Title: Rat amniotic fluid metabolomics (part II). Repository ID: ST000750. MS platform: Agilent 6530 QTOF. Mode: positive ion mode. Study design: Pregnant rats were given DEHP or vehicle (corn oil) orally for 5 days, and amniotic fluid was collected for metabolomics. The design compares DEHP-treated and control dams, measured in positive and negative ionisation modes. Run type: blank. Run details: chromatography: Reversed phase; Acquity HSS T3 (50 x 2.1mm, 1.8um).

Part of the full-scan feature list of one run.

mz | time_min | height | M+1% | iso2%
422.762 | 24.09 | 5.5e4 | 52 | -
728.523 | 24.09 | 2.7e4 | - | -
706.541 | 24.10 | 5.9e4 | 40 | 10
766.536 | 24.11 | 3.0e4 | 46 | -
744.554 | 24.12 | 6.9e4 | 46 | 13
782.570 | 24.13 | 5.5e5 | 48 | 13
804.552 | 24.13 | 1.9e5 | 49 | -
410.762 | 24.13 | 1.0e5 | 50 | -
801.540 | 24.13 | 3.9e4 | 93 | -
729.591 | 24.16 | 2.4e5 | 44 | 11
775.050 | 24.16 | 3.2e4 | 103 | -
384.273 | 24.17 | 7.3e4 | 49 | -
751.571 | 24.17 | 7.9e4 | 45 | 13
125.986 | 24.19 | 1.6e5 | 4 | 2
84.960 | 24.19 | 6.2e4 | 2 | -
184.985 | 24.19 | 3.2e4 | 7 | 38
143.959 | 24.20 | 3.5e4 | - | -
754.536 | 24.21 | 1.4e5 | 45 | -
385.755 | 24.21 | 9.3e4 | 42 | -
732.555 | 24.22 | 2.7e5 | 44 | 11
705.590 | 24.23 | 7.3e4 | 43 | 11
422.762 | 24.24 | 8.4e4 | - | -
806.570 | 24.26 | 8.3e5 | 54 | 15
825.540 | 24.26 | 4.7e4 | 101 | -
828.552 | 24.27 | 1.9e5 | 50 | 15
423.263 | 24.27 | 4.5e4 | 32 | -
717.591 | 24.27 | 3.1e4 | 43 | 12
813.539 | 24.28 | 2.9e4 | 97 | -
804.552 | 24.29 | 1.3e5 | 52 | -
410.762 | 24.29 | 5.4e4 | 51 | -
782.570 | 24.30 | 8.3e5 | 51 | 13
801.540 | 24.30 | 2.8e4 | 113 | -
758.571 | 24.42 | 8.7e5 | 49 | 12
777.541 | 24.42 | 3.3e4 | 97 | -
780.553 | 24.42 | 1.4e5 | 47 | -
782.568 | 24.42 | 6.9e4 | 41 | -
398.762 | 24.43 | 5.2e4 | 52 | -
802.549 | 24.45 | 3.1e4 | 97 | -
808.586 | 24.46 | 4.8e5 | 49 | 14
830.567 | 24.46 | 1.0e5 | 49 | 24
